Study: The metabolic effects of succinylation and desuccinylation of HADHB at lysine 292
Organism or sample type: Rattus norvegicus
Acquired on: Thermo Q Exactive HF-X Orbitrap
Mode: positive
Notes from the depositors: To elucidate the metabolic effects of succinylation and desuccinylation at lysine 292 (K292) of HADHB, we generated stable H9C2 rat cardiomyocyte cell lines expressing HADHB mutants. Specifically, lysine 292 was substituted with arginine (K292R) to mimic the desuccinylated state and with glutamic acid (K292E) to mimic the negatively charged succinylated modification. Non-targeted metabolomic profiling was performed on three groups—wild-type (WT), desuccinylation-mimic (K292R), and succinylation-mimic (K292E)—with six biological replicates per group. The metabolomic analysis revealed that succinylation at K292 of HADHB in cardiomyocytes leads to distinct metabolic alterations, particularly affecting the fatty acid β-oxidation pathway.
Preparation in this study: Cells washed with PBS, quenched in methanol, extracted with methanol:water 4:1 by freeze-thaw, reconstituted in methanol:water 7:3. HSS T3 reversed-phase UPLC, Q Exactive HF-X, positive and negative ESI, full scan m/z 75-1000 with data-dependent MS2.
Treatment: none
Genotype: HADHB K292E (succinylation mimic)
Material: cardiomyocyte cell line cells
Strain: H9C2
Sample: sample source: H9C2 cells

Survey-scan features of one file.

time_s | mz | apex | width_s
45 | 258.8174 | 7.9e7 | 7
45 | 96.9224 | 7.6e7 | 14
45 | 372.7369 | 7.3e7 | 6
45 | 316.7771 | 6.4e7 | 6
45 | 312.7813 | 6.0e7 | 6
45 | 374.7342 | 5.9e7 | 6
45 | 432.6940 | 5.3e7 | 6
45 | 490.6516 | 4.3e7 | 5
45 | 370.7402 | 3.8e7 | 6
45 | 488.6565 | 3.7e7 | 5
45 | 283.0700 | 3.6e7 | 4
45 | 272.7956 | 3.3e7 | 6
45 | 434.6914 | 3.0e7 | 6
45 | 548.6123 | 2.9e7 | 5
45 | 98.9194 | 2.9e7 | 13
45 | 428.6978 | 2.6e7 | 6
45 | 376.7319 | 2.6e7 | 6
45 | 492.6470 | 2.5e7 | 5
45 | 606.5703 | 2.4e7 | 4
45 | 270.7971 | 2.4e7 | 5
45 | 330.7536 | 2.4e7 | 5
45 | 608.5642 | 2.2e7 | 4
45 | 546.6136 | 2.1e7 | 5
45 | 388.7112 | 2.1e7 | 5
45 | 318.7748 | 2.0e7 | 6
45 | 274.7921 | 1.9e7 | 5
45 | 390.7087 | 1.8e7 | 5
45 | 446.6716 | 1.7e7 | 5
45 | 448.6697 | 1.7e7 | 4
45 | 332.7514 | 1.6e7 | 5
45 | 604.5703 | 1.6e7 | 5
45 | 664.5268 | 1.5e7 | 4
45 | 142.9005 | 1.5e7 | 7
45 | 506.6248 | 1.4e7 | 4
45 | 486.6565 | 1.3e7 | 5
45 | 504.6290 | 1.3e7 | 4
45 | 328.7569 | 1.3e7 | 5
45 | 112.8959 | 1.1e7 | 10
45 | 610.5644 | 1.1e7 | 4
45 | 450.6658 | 1.1e7 | 4
45 | 784.4383 | 1.1e7 | 4
45 | 622.5435 | 1.1e7 | 4
45 | 630.6057 | 1.0e7 | 13
46 | 104.1075 | 7.9e8 | 4
46 | 261.0873 | 1.0e8 | 4
47 | 132.0772 | 2.2e8 | 4
47 | 154.0587 | 8.2e7 | 4
47 | 137.0711 | 4.4e7 | 4
47 | 136.0484 | 3.0e7 | 4
47 | 406.1320 | 2.0e7 | 4
47 | 138.0523 | 1.2e7 | 5
47 | 192.0240 | 1.2e7 | 10
47 | 176.0410 | 1.2e7 | 4
48 | 136.0620 | 3.7e7 | 2
48 | 116.0710 | 1.9e7 | 3
48 | 572.6457 | 1.6e7 | 13
48 | 174.0142 | 1.3e7 | 4
48 | 330.0735 | 1.1e7 | 3
48 | 374.0378 | 1.0e7 | 3
48 | 338.8251 | 3.3e7 | 11
48 | 121.9745 | 2.8e7 | 13
48 | 118.0866 | 2.2e7 | 4
48 | 340.8224 | 1.5e7 | 11
48 | 162.0505 | 1.4e7 | 4
48 | 514.6921 | 1.2e7 | 10
49 | 336.8254 | 2.8e7 | 11
49 | 394.7862 | 2.1e7 | 15
49 | 398.7801 | 1.5e7 | 11
49 | 452.7424 | 1.3e7 | 15
50 | 220.9090 | 1.1e8 | 10
50 | 396.7847 | 3.0e7 | 11
50 | 146.0187 | 2.2e7 | 6
50 | 420.8302 | 2.0e7 | 10
50 | 304.9104 | 1.9e7 | 7
50 | 362.8689 | 1.8e7 | 7
50 | 418.8286 | 1.6e7 | 7
50 | 478.7877 | 1.6e7 | 7
50 | 512.6995 | 1.3e7 | 14
50 | 536.7477 | 1.2e7 | 7
50 | 326.9574 | 1.2e7 | 4
50 | 260.9288 | 1.1e7 | 6
50 | 442.8759 | 1.0e7 | 4
50 | 476.7892 | 1.0e7 | 7
51 | 104.9929 | 3.8e8 | 7
51 | 244.9539 | 1.1e8 | 6
51 | 186.9960 | 1.1e8 | 6
51 | 135.0030 | 6.9e7 | 5
51 | 162.9511 | 6.8e7 | 10
51 | 278.8689 | 5.6e7 | 11
51 | 280.8642 | 5.0e7 | 11
51 | 268.9979 | 4.2e7 | 4
51 | 302.9117 | 2.8e7 | 7
51 | 360.8723 | 2.0e7 | 7
51 | 454.7401 | 1.8e7 | 11
51 | 236.8838 | 1.6e7 | 10
51 | 238.8812 | 1.2e7 | 10
51 | 224.9029 | 1.1e7 | 10
52 | 456.7394 | 1.3e7 | 10
54 | 158.1655 | 1.7e7 | 7
54 | 514.7014 | 1.2e7 | 7
